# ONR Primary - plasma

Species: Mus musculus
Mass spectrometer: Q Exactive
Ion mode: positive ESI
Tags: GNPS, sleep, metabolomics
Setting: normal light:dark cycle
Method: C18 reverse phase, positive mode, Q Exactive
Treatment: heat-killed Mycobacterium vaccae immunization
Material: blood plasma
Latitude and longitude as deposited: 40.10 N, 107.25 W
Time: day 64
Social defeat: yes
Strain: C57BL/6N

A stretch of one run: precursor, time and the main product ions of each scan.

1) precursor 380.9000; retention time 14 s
(59.0888, 0.028) (62.9822, 0.334) (82.9448, 0.034) (97.9803, 0.032)
(130.0387, 0.042) (130.8418, 0.037) (171.9960, 0.058) (190.8114, 0.037)
(199.9906, 1.000) (226.0067, 0.060) (255.0316, 0.303) (269.0486, 0.085)
(323.0199, 0.173) (335.0188, 0.045) (337.0363, 0.084) (353.0288, 0.052)

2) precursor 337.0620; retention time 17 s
(62.9822, 0.042) (132.0032, 0.190) (138.0525, 0.080) (146.0189, 0.067)
(160.0345, 0.035) (164.0296, 0.040) (175.0455, 0.106) (178.0086, 0.069)
(203.0766, 0.153) (204.0244, 0.285) (217.0564, 0.066) (221.0526, 0.022)
(221.0876, 0.053) (233.0505, 0.062) (247.0663, 0.068) (261.0455, 0.031)
(279.0561, 0.174) (337.0617, 1.000)

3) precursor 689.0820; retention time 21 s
(62.0078, 0.023) (62.9229, 0.025) (89.0529, 0.024) (91.9107, 0.032)
(112.1225, 0.025) (127.9041, 0.029) (182.0423, 0.043) (300.7036, 0.025)
(304.0170, 0.027) (315.0793, 1.000) (316.0852, 0.034) (340.8560, 0.029)
(340.8968, 0.029) (353.0343, 0.253) (396.9927, 0.155)

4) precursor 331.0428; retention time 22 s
(56.9653, 0.415) (125.1074, 0.096) (142.0175, 0.084) (144.0329, 0.068)
(164.0232, 0.119) (172.0280, 0.069) (181.0644, 0.082) (199.0755, 0.249)
(201.0550, 0.090) (217.0861, 0.096) (225.0548, 0.672) (231.0654, 0.079)
(243.0653, 0.680) (261.0759, 0.120) (269.0442, 0.399) (287.0547, 1.000)
(305.0652, 0.281) (331.0478, 0.609)

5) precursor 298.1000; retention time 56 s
(61.0110, 0.150) (75.0264, 0.038) (84.0811, 0.034) (97.0283, 0.046)
(97.8633, 0.023) (136.0618, 1.000) (145.0324, 0.051) (163.0424, 0.028)
(256.0849, 0.025) (298.0962, 0.109)

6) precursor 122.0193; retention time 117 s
(72.9375, 0.033) (78.9973, 0.030) (95.0492, 0.020) (97.0076, 0.261)
(99.0035, 0.023) (107.0724, 0.014) (116.9660, 0.063) (120.0243, 0.018)
(122.0193, 1.000)

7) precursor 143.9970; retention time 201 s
(56.9653, 0.026) (78.9975, 0.022) (79.0180, 0.029) (84.9598, 1.000)
(97.0077, 0.124) (102.9703, 0.245) (120.0235, 0.168) (120.9808, 0.038)
(121.9659, 0.124) (122.0192, 0.723) (134.0120, 0.046)

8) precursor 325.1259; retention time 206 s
(56.8919, 0.054) (57.0708, 0.065) (91.9134, 0.138) (209.7611, 0.075)
(226.2166, 0.073) (233.0379, 0.067) (264.7561, 0.078) (325.1255, 1.000)

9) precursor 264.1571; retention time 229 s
(50.9402, 0.049) (204.1315, 0.063) (240.9093, 0.101) (264.1572, 1.000)

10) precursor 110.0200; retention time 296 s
(67.0545, 0.122) (72.9375, 0.112) (77.9988, 0.028) (81.0700, 0.041)
(87.0041, 1.000) (90.9476, 0.046) (96.0094, 0.151)

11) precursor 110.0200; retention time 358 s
(67.0546, 0.112) (72.9376, 0.097) (77.9989, 0.082) (81.0700, 0.036)
(87.0041, 1.000) (90.9477, 0.069) (96.0094, 0.169)

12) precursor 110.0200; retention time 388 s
(67.0545, 0.064) (72.9373, 0.108) (77.9990, 0.029) (87.0041, 1.000)
(90.9479, 0.057) (96.0096, 0.111)

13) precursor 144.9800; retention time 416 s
(62.9295, 0.216) (103.9556, 0.140) (121.9662, 1.000) (144.9821, 0.030)

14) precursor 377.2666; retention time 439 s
(58.9577, 0.056) (87.9630, 0.065) (92.1267, 0.068) (117.0256, 0.064)
(254.9345, 0.068) (295.2216, 0.071) (337.2037, 0.085) (377.2659, 1.000)

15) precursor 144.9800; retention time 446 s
(62.9294, 0.207) (103.9556, 0.142) (121.9661, 1.000) (144.9822, 0.036)

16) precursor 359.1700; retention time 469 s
(53.9088, 0.047) (55.9349, 0.082) (72.9374, 0.243) (90.9477, 0.105)
(171.0191, 0.055) (278.6914, 0.061) (359.1678, 1.000)

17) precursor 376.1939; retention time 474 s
(255.0670, 0.022) (331.1353, 0.087) (333.1500, 0.160) (335.1668, 1.000)
(336.1693, 0.101) (351.1633, 0.025) (353.1767, 0.022)

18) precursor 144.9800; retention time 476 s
(62.9295, 0.202) (103.9556, 0.147) (121.9662, 1.000) (144.9821, 0.034)

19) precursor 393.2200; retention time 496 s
(108.1271, 0.048) (210.8177, 0.058) (219.8375, 0.056) (307.1349, 0.118)
(309.1517, 0.297) (311.1678, 0.259) (329.1771, 1.000) (347.1891, 0.439)

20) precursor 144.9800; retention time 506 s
(62.9294, 0.209) (103.9555, 0.154) (121.9661, 1.000) (144.9821, 0.034)

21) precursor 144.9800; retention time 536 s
(62.9295, 0.200) (103.9556, 0.147) (121.9661, 1.000) (144.9821, 0.035)

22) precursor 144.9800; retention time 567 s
(62.9295, 0.236) (103.9555, 0.161) (121.9661, 1.000) (144.9821, 0.029)

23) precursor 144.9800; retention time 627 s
(62.9295, 0.250) (103.9554, 0.202) (120.9649, 0.023) (121.9661, 1.000)

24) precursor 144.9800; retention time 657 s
(62.9295, 0.186) (103.9554, 0.151) (121.9662, 1.000) (144.9821, 0.038)

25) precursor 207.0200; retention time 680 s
(102.9569, 0.037) (115.9641, 1.000) (133.9743, 0.292) (143.0667, 0.032)
(158.9568, 0.031) (165.9910, 0.042) (184.0014, 0.145)

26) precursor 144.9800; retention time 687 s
(62.9294, 0.187) (103.9556, 0.151) (121.9661, 1.000)
